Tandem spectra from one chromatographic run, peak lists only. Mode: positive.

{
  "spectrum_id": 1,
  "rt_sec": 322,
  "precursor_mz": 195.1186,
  "data": [[77.0403, 145], [83.0839, 68], [90.0462, 48], [91.0532, 56], [95.0513, 77], [98.9746, 56], [106.9780, 64], [107.0480, 395], [135.0446, 999], [136.0493, 140], [137.0498, 119], [139.0089, 32], [190.9915, 48]]
}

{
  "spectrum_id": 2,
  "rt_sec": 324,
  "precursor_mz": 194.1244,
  "data": [[79.0545, 129], [107.0502, 583], [118.0422, 95], [127.0036, 42], [135.0445, 999], [151.1102, 64]]
}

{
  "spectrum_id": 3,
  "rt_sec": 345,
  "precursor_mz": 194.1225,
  "data": [[80.0628, 101], [107.0482, 999], [113.9424, 82], [125.9652, 82], [135.0439, 986], [167.0628, 55]]
}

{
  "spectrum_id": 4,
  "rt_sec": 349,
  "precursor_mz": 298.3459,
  "data": [[102.1297, 177], [110.9520, 43], [124.0416, 41], [145.9264, 42], [170.0283, 40], [184.2011, 58], [186.2217, 538], [188.2313, 41], [191.1468, 39], [202.9595, 35], [214.2521, 42], [227.0524, 44], [242.8644, 39], [248.9473, 23], [258.0938, 23], [298.3444, 999]]
}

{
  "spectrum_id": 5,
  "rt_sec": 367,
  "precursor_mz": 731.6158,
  "data": [[90.9796, 59], [128.9528, 92], [132.9612, 59], [166.0258, 58], [175.0266, 51], [184.0731, 999], [187.1124, 60], [200.9509, 197], [206.9081, 64], [216.9192, 46], [226.9555, 139], [250.2593, 62], [252.8777, 58], [256.9654, 72], [313.0031, 64], [320.0666, 47], [330.9135, 84], [342.9070, 137], [356.9235, 50], [361.2307, 56], [367.2438, 70], [386.8163, 66], [394.8931, 54], [416.9552, 66], [464.8639, 46], [506.7323, 59], [533.3287, 47], [578.7867, 58]]
}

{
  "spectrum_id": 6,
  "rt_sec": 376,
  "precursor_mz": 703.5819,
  "data": [[98.9822, 73], [158.9624, 123], [184.0724, 999], [226.9507, 174], [254.9186, 36], [264.9224, 48], [268.9615, 66], [294.9540, 48], [322.8899, 40], [326.8842, 63], [361.0520, 56], [361.1640, 38], [387.0453, 30], [408.2208, 59], [421.2210, 34], [428.8942, 52], [429.0223, 30], [437.1894, 51], [437.8333, 54], [446.8442, 49], [477.2928, 40], [503.7289, 51], [551.1973, 59], [572.8246, 40], [602.9767, 62], [647.4916, 62], [661.1937, 44], [701.0506, 77]]
}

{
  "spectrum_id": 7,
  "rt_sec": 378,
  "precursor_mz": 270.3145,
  "data": [[102.1274, 773], [107.0892, 999], [186.2223, 607], [198.0629, 428], [203.1048, 761], [211.1995, 523], [213.0782, 440], [228.0539, 345], [251.2297, 381], [254.2528, 452], [268.1680, 369]]
}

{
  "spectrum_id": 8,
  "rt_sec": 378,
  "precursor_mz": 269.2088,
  "data": [[85.0627, 619], [85.0989, 761], [88.9771, 555], [95.0511, 919], [102.1292, 761], [156.9519, 634], [158.1899, 555], [160.1166, 634], [175.1162, 523], [184.2027, 587], [186.2173, 888], [187.2232, 999], [213.0640, 587]]
}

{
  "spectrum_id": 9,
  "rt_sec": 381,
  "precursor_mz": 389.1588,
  "data": [[91.0555, 294], [184.8906, 80], [211.0235, 616], [211.0610, 119], [212.0340, 82], [219.2214, 104], [222.0556, 97], [228.8337, 65], [229.0371, 884], [229.0703, 82], [229.2429, 74], [247.0470, 785], [248.0505, 238], [250.2500, 95], [269.0482, 74], [271.0165, 97], [287.0550, 285], [288.0579, 78], [289.0608, 80], [297.2857, 106], [305.0632, 376], [306.0697, 95], [307.0692, 87], [308.0657, 80], [323.0720, 999], [325.0780, 87], [335.0745, 78], [367.1969, 71]]
}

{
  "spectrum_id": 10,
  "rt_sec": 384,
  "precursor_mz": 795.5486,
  "data": [[80.9441, 93], [90.9776, 106], [136.0063, 101], [138.0526, 124], [158.9627, 132], [175.0342, 103], [184.0700, 199], [186.0744, 88], [190.9258, 93], [195.0051, 90], [226.9522, 374], [238.9225, 95], [253.8840, 90], [256.9599, 88], [264.2651, 217], [288.1587, 106], [319.8602, 98], [345.1959, 95], [448.2181, 108], [457.8801, 106], [459.1937, 95], [527.1300, 90], [574.9332, 103], [635.0844, 106], [655.5898, 103], [656.5903, 145], [757.0149, 139], [795.5469, 999]]
}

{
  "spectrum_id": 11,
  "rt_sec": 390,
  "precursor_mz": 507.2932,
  "data": [[84.0788, 29], [110.0555, 37], [128.9526, 60], [185.8881, 55], [209.0817, 61], [217.0295, 58], [246.8608, 61], [249.9947, 32], [269.0764, 69], [281.8065, 31], [359.2228, 64], [360.2173, 39], [401.1362, 53], [403.2483, 53], [405.2463, 68], [439.2755, 47], [442.3832, 40], [469.1041, 37], [500.9933, 36], [504.3267, 51], [505.2578, 33], [505.3556, 146], [507.2911, 999]]
}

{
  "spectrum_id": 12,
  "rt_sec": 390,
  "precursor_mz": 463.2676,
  "data": [[80.9479, 54], [90.9753, 109], [97.0610, 52], [128.9534, 52], [171.0663, 38], [184.0728, 95], [184.8887, 88], [195.1928, 67], [200.0653, 51], [200.9468, 42], [207.0329, 44], [225.0389, 140], [227.2022, 63], [318.9796, 46], [330.2101, 48], [359.2125, 38], [417.2519, 38], [443.3308, 44], [459.2209, 42], [460.2827, 47], [460.3953, 58], [461.3582, 67], [463.2668, 999]]
}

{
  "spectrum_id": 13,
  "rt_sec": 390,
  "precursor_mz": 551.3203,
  "data": [[132.9909, 51], [155.0557, 65], [158.9646, 93], [184.8890, 64], [199.0964, 82], [200.9531, 60], [210.0495, 49], [226.9543, 100], [259.1140, 116], [264.1663, 77], [307.8237, 41], [351.1111, 49], [355.2293, 59], [359.2299, 52], [376.7410, 54], [376.7802, 57], [403.2715, 103], [448.2689, 42], [465.1023, 72], [483.0827, 85], [534.0263, 41], [534.2042, 44], [549.3493, 104], [549.3869, 52], [551.3255, 999]]
}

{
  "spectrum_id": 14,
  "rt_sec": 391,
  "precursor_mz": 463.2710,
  "data": [[128.9532, 157], [158.9640, 47], [159.0784, 49], [175.1215, 54], [184.8876, 72], [188.9528, 50], [229.0815, 49], [323.2711, 40], [339.2252, 51], [359.2230, 56], [360.2252, 44], [384.2003, 46], [392.2238, 41], [394.3264, 56], [446.3414, 54], [461.2660, 63], [463.2641, 999]]
}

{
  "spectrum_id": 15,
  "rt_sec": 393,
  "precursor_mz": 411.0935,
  "data": [[80.9464, 41], [90.9765, 41], [128.9494, 46], [133.1020, 44], [140.9735, 55], [184.0724, 57], [264.2648, 40], [265.2710, 75], [281.0397, 80], [311.2962, 31], [352.2319, 34], [404.7206, 51], [411.0930, 999]]
}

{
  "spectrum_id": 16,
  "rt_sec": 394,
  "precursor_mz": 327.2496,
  "data": [[83.0854, 97], [90.9766, 69], [171.0787, 87], [204.8929, 81], [307.2095, 65], [323.9848, 47], [327.2497, 999]]
}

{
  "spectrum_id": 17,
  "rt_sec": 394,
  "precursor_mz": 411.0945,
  "data": [[86.0992, 261], [121.0658, 134], [123.1129, 95], [124.9997, 70], [174.9706, 108], [184.0698, 266], [184.8893, 206], [264.2643, 90], [282.2742, 124], [332.2122, 98], [341.2690, 62], [343.1811, 75], [351.1866, 108], [354.8722, 54], [371.1675, 72], [381.3315, 88], [411.0903, 999]]
}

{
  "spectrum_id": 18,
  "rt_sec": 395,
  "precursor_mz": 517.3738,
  "data": [[128.9511, 115], [152.0661, 66], [171.1077, 42], [184.8886, 49], [239.1260, 66], [242.8488, 84], [248.8733, 54], [252.8684, 76], [264.9351, 34], [266.1649, 42], [287.1963, 58], [292.8621, 49], [302.8605, 38], [318.1476, 72], [388.1937, 50], [431.2672, 52], [459.2513, 50], [507.2571, 57], [510.8460, 41], [515.3058, 104], [515.3660, 57], [517.3694, 999]]
}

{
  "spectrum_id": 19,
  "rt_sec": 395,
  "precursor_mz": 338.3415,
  "data": [[75.8866, 718], [95.0879, 366], [107.0857, 520], [114.0911, 816], [124.0877, 718], [125.0928, 506], [132.9897, 464], [134.9991, 394], [149.1366, 732], [164.0535, 436], [172.1801, 563], [177.1583, 464], [184.1715, 478], [195.1768, 324], [221.8841, 464], [235.1806, 366], [261.1210, 689], [282.1726, 718], [321.3026, 464], [336.2555, 436], [338.3391, 999]]
}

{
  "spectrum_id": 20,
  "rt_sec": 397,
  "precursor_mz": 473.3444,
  "data": [[156.9688, 51], [166.9781, 89], [192.0805, 59], [200.9494, 208], [201.9534, 51], [237.0865, 42], [251.1960, 51], [268.9340, 48], [336.9181, 42], [344.8040, 44], [373.3105, 54], [415.3010, 38], [471.3895, 53], [473.3450, 999]]
}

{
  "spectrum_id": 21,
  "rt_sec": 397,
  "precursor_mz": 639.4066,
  "data": [[79.0566, 64], [160.0914, 72], [186.0998, 64], [195.0991, 63], [197.0759, 45], [200.9521, 50], [211.1573, 96], [216.9204, 58], [226.9511, 149], [250.9216, 56], [252.2688, 53], [296.8889, 67], [300.8125, 51], [305.2314, 56], [324.8501, 92], [328.0480, 64], [342.1969, 45], [346.7850, 69], [357.2837, 56], [380.8387, 51], [401.2396, 90], [548.9789, 74], [585.3760, 50], [590.2652, 51], [607.5080, 56], [619.5992, 51], [637.4199, 98], [639.4124, 999]]
}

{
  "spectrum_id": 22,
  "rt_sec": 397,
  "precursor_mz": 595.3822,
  "data": [[128.9530, 122], [129.1061, 94], [140.9626, 75], [158.9670, 119], [184.8876, 125], [185.8891, 129], [200.9540, 101], [215.9660, 50], [238.1089, 62], [252.8783, 196], [253.8714, 74], [262.8594, 34], [263.2034, 62], [265.2654, 28], [287.1478, 34], [322.8713, 41], [346.7786, 38], [383.3183, 53], [388.8521, 38], [391.2494, 50], [438.2782, 33], [452.2362, 48], [463.3516, 41], [494.1182, 40], [509.2599, 51], [535.2762, 48], [580.9493, 77], [595.3823, 999]]
}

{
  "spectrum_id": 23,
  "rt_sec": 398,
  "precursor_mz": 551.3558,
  "data": [[139.0737, 29], [140.9586, 57], [149.1291, 43], [158.9607, 62], [169.0842, 43], [171.0511, 51], [184.8872, 64], [198.1067, 42], [199.0988, 56], [216.0993, 48], [233.1206, 78], [242.2535, 38], [243.8549, 38], [252.2711, 81], [260.1109, 52], [271.1469, 68], [287.1411, 40], [324.2894, 51], [345.2343, 102], [412.8890, 31], [413.2290, 31], [435.2291, 44], [456.2854, 42], [548.3458, 42], [549.3307, 81], [551.3564, 999]]
}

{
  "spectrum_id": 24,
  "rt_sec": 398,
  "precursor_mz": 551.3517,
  "data": [[80.9469, 61], [90.9754, 163], [140.0666, 72], [148.1248, 86], [282.8820, 105], [293.1724, 56], [316.1964, 75], [329.1365, 70], [343.3065, 58], [345.2211, 75], [346.2352, 77], [371.1623, 131], [481.1535, 54], [515.6577, 61], [534.4627, 56], [548.3380, 93], [548.4815, 70], [551.3507, 999]]
}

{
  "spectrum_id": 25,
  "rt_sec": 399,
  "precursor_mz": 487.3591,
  "data": [[80.9466, 49], [90.9717, 74], [177.0313, 70], [198.9726, 64], [218.9188, 62], [226.9477, 50], [228.2310, 55], [229.2320, 56], [245.0783, 65], [255.2230, 47], [283.2332, 50], [284.2620, 152], [311.2821, 64], [317.0807, 55], [343.1908, 45], [345.1316, 39], [368.7996, 79], [418.2882, 33], [443.2177, 35], [484.4905, 56], [485.3462, 108], [485.4736, 76], [485.5699, 79], [485.7167, 32], [487.3605, 999]]
}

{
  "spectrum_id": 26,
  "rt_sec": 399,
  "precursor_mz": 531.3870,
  "data": [[89.0542, 107], [107.0500, 97], [136.0743, 81], [195.1016, 78], [200.9521, 104], [264.2656, 116], [273.1443, 43], [317.2373, 60], [343.2240, 145], [393.2123, 55], [395.2152, 35], [461.2285, 74], [461.2610, 57], [498.4650, 79], [529.3631, 164], [529.5168, 48], [531.3876, 999]]
}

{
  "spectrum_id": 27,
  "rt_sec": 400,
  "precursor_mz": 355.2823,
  "data": [[77.0055, 105], [79.0544, 59], [80.9465, 101], [82.0729, 59], [90.9737, 59], [101.0423, 104], [109.0297, 51], [113.0426, 51], [115.0608, 28], [129.0760, 52], [133.0621, 47], [133.1034, 50], [139.0939, 48], [147.0739, 64], [149.0975, 43], [165.0927, 44], [175.0209, 48], [184.0728, 127], [184.8891, 43], [199.1100, 39], [224.8799, 76], [253.1199, 37], [255.2064, 52], [265.2696, 48], [280.2576, 48], [303.2981, 70], [313.2141, 47], [355.2801, 999]]
}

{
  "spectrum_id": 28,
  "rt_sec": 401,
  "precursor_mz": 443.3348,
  "data": [[125.0213, 10], [128.9501, 14], [202.0872, 15], [215.0920, 12], [241.0391, 8], [247.0739, 13], [332.1876, 9], [373.7155, 16], [377.2441, 17], [441.3177, 20], [443.3349, 999]]
}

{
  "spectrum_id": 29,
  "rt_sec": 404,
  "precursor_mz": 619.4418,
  "data": [[82.0644, 37], [90.9761, 47], [120.9849, 53], [132.0993, 44], [253.1081, 46], [253.2655, 56], [264.2685, 37], [269.9281, 36], [274.0897, 44], [283.2751, 36], [302.9027, 44], [322.8220, 34], [328.1484, 41], [329.9521, 37], [373.2040, 43], [393.9717, 35], [413.9840, 54], [476.0108, 69], [477.9910, 40], [493.9992, 38], [519.9965, 55], [539.9618, 35], [540.0059, 136], [549.0129, 58], [558.0070, 95], [582.3296, 74], [617.4359, 68], [619.4409, 999]]
}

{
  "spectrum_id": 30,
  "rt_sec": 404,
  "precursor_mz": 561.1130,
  "data": [[82.9426, 161], [90.9771, 78], [103.0077, 85], [172.1356, 147], [184.8908, 92], [200.9503, 69], [200.9741, 107], [203.0926, 94], [219.0360, 45], [226.9512, 71], [249.1125, 58], [266.0398, 49], [284.2893, 49], [290.1547, 51], [292.8863, 98], [358.8296, 87], [361.0425, 78], [371.1300, 47], [516.1899, 58], [536.0079, 45], [557.5320, 58], [559.3697, 219], [559.5140, 74], [559.5743, 76], [561.1094, 999]]
}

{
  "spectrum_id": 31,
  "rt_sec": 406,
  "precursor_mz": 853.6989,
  "data": [[126.0508, 75], [128.9524, 98], [168.9672, 89], [184.0707, 363], [200.9473, 78], [275.2738, 126], [292.3039, 165], [305.9754, 108], [306.9832, 74], [366.1378, 95], [367.2198, 75], [378.9125, 164], [404.9119, 143], [514.9103, 184], [648.6257, 78], [658.6445, 126], [668.5946, 102], [670.6105, 999], [671.6115, 384], [672.6103, 239], [769.4331, 102], [794.6066, 838], [795.6066, 679], [796.6166, 188], [797.6417, 92], [850.6786, 87], [851.5607, 75], [851.6588, 110]]
}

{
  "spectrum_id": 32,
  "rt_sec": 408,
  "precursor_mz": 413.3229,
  "data": [[81.0696, 56], [85.0666, 56], [119.0864, 112], [171.0092, 67], [184.0755, 161], [185.8906, 45], [260.0852, 55], [264.2696, 45], [301.1316, 44], [344.2275, 49], [347.1579, 59], [372.1643, 47], [395.3087, 42], [396.2417, 52], [411.2769, 45], [413.3252, 999]]
}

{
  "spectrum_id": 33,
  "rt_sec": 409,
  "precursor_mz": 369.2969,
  "data": [[169.1178, 91], [184.0718, 72], [184.8902, 180], [185.8881, 68], [201.9601, 64], [265.2768, 87], [267.9948, 114], [285.0111, 142], [299.0677, 89], [303.2767, 47], [311.2947, 89], [327.2335, 99], [369.2959, 999]]
}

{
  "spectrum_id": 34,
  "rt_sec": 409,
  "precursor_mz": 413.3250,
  "data": [[87.0987, 43], [97.0311, 36], [119.0842, 75], [150.0616, 48], [184.0773, 57], [370.3260, 32], [371.1716, 41], [397.2832, 39], [411.1521, 59], [411.3864, 41], [413.3266, 999]]
}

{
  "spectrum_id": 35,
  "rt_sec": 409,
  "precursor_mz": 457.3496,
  "data": [[111.0102, 38], [184.8905, 125], [193.0053, 61], [196.9755, 49], [212.1828, 56], [253.8695, 51], [266.9891, 37], [324.2200, 46], [331.1776, 28], [346.7949, 40], [385.1986, 27], [413.3558, 40], [436.3295, 39], [437.2377, 39], [454.4575, 37], [455.3327, 125], [455.4302, 60], [457.3506, 999]]
}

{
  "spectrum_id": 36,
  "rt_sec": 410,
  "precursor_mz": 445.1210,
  "data": [[91.0568, 48], [128.9473, 45], [147.0630, 62], [149.0439, 89], [150.0433, 31], [165.0311, 55], [167.0568, 80], [184.8885, 62], [223.0650, 78], [225.0440, 128], [261.1275, 34], [262.8589, 38], [267.9895, 23], [321.1276, 44], [325.9876, 38], [341.0206, 79], [342.0077, 85], [359.0135, 102], [359.0436, 105], [360.0331, 160], [360.2396, 36], [361.0328, 94], [389.2570, 34], [399.1867, 41], [443.3324, 999]]
}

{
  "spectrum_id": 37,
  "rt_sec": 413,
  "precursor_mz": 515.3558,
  "data": [[83.0585, 134], [102.0888, 91], [128.9547, 117], [147.0103, 84], [158.9610, 210], [174.0203, 81], [195.1003, 79], [200.0466, 129], [256.2616, 466], [257.2372, 84], [257.2620, 81], [281.9275, 79], [283.2625, 323], [302.8525, 76], [311.2958, 86], [338.1471, 74], [371.2105, 108], [377.2470, 143], [378.9615, 84], [389.2453, 93], [403.0827, 96], [429.1996, 105], [446.3345, 74], [455.3804, 79], [512.4971, 270], [513.2250, 76], [513.3856, 124], [515.3627, 999]]
}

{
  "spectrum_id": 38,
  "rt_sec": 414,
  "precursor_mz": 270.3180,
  "data": [[102.1280, 33], [148.0179, 41], [148.0504, 20], [184.2050, 63], [186.2223, 179], [187.2217, 72], [203.1420, 22], [229.1435, 15], [270.3144, 999]]
}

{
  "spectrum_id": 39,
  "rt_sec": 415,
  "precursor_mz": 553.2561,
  "data": [[90.9754, 155], [107.0505, 74], [158.9632, 92], [175.0321, 71], [196.0901, 53], [210.0806, 53], [226.9504, 89], [265.9232, 71], [283.2679, 70], [284.8076, 47], [288.1485, 53], [291.1555, 66], [296.1405, 50], [297.1680, 86], [298.3529, 89], [329.1703, 52], [391.2051, 55], [469.6651, 61], [485.2233, 61], [487.1264, 47], [488.1236, 70], [489.2737, 55], [493.3010, 58], [495.2459, 78], [550.6281, 204], [551.3458, 57], [551.6365, 82], [553.2563, 999]]
}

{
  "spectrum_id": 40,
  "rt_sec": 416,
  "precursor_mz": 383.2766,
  "data": [[88.9814, 104], [95.0855, 68], [184.0751, 153], [237.1116, 62], [245.1141, 57], [345.1980, 53], [381.2275, 42], [383.2787, 999]]
}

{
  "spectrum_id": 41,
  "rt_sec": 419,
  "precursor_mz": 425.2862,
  "data": [[80.9479, 221], [82.9449, 493], [125.0010, 253], [138.1302, 209], [163.0735, 266], [167.1030, 272], [184.8904, 600], [189.1251, 221], [218.9202, 209], [224.9699, 221], [228.9527, 291], [251.0791, 221], [252.8773, 234], [300.7406, 145], [301.1385, 190], [301.3152, 133], [306.3068, 202], [307.1926, 303], [311.1400, 278], [313.6947, 303], [315.1227, 329], [324.3263, 177], [327.0762, 215], [331.2765, 190], [344.1917, 247], [423.2034, 209], [423.3219, 202], [425.2820, 999]]
}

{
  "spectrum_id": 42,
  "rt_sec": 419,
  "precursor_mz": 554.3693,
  "data": [[127.0873, 85], [158.9631, 356], [181.1005, 74], [216.9194, 440], [226.9510, 393], [231.0646, 96], [252.8758, 96], [264.2666, 70], [267.1176, 109], [285.0056, 70], [311.2960, 393], [321.2421, 133], [332.1837, 85], [347.2379, 92], [352.8101, 77], [353.9191, 142], [354.2678, 98], [355.2807, 142], [420.9875, 96], [459.2101, 120], [468.2401, 74], [477.1788, 94], [483.2652, 72], [490.0484, 77], [493.1662, 90], [551.3623, 90], [551.6557, 74], [554.3714, 999]]
}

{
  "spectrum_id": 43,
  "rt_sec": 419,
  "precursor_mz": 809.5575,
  "data": [[120.9687, 41], [124.9965, 64], [184.0722, 999], [185.0754, 46], [191.0723, 41], [200.9471, 164], [276.9849, 47], [336.9279, 62], [400.8931, 53], [404.9122, 110], [412.7439, 39], [492.8032, 39], [558.4833, 93], [570.5348, 76], [624.5725, 49], [626.5828, 244], [627.5839, 155], [630.6945, 52], [674.4915, 67], [675.0875, 43], [707.1631, 48], [741.4343, 40], [750.5685, 168], [751.5876, 170], [752.5704, 82], [753.5950, 57], [754.9741, 48], [809.5632, 286]]
}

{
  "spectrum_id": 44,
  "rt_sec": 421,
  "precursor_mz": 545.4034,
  "data": [[80.9487, 41], [136.1158, 56], [140.0631, 37], [161.0923, 38], [184.8895, 122], [200.9522, 80], [201.9607, 43], [236.1178, 38], [238.1468, 35], [252.8728, 33], [253.8749, 41], [271.0882, 39], [272.0508, 39], [283.2162, 42], [285.2895, 31], [319.1355, 43], [389.2517, 30], [418.3929, 45], [430.9586, 30], [444.3449, 30], [447.2904, 31], [447.3308, 45], [501.2484, 31], [512.3029, 29], [517.2116, 34], [527.4009, 31], [543.3771, 41], [545.4009, 999]]
}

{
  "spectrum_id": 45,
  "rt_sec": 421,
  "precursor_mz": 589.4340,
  "data": [[138.9799, 57], [180.8954, 83], [188.9549, 43], [200.9398, 79], [212.0370, 60], [252.8727, 231], [268.8963, 52], [272.9581, 60], [294.9430, 64], [306.2404, 79], [317.9003, 90], [318.9253, 72], [320.8657, 281], [333.2016, 60], [342.8030, 71], [381.0756, 83], [389.1284, 72], [411.0571, 59], [425.2964, 64], [451.2992, 64], [487.3491, 46], [517.2358, 45], [529.4417, 102], [531.3541, 45], [536.3409, 60], [554.3606, 93], [587.5648, 131], [589.4293, 999]]
}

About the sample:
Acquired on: maXis
Study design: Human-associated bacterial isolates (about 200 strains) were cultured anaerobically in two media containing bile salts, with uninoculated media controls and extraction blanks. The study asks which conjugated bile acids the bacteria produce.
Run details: method: polar C18 reverse phase, positive ESI, maXis Q-ToF; run type: blank
Project: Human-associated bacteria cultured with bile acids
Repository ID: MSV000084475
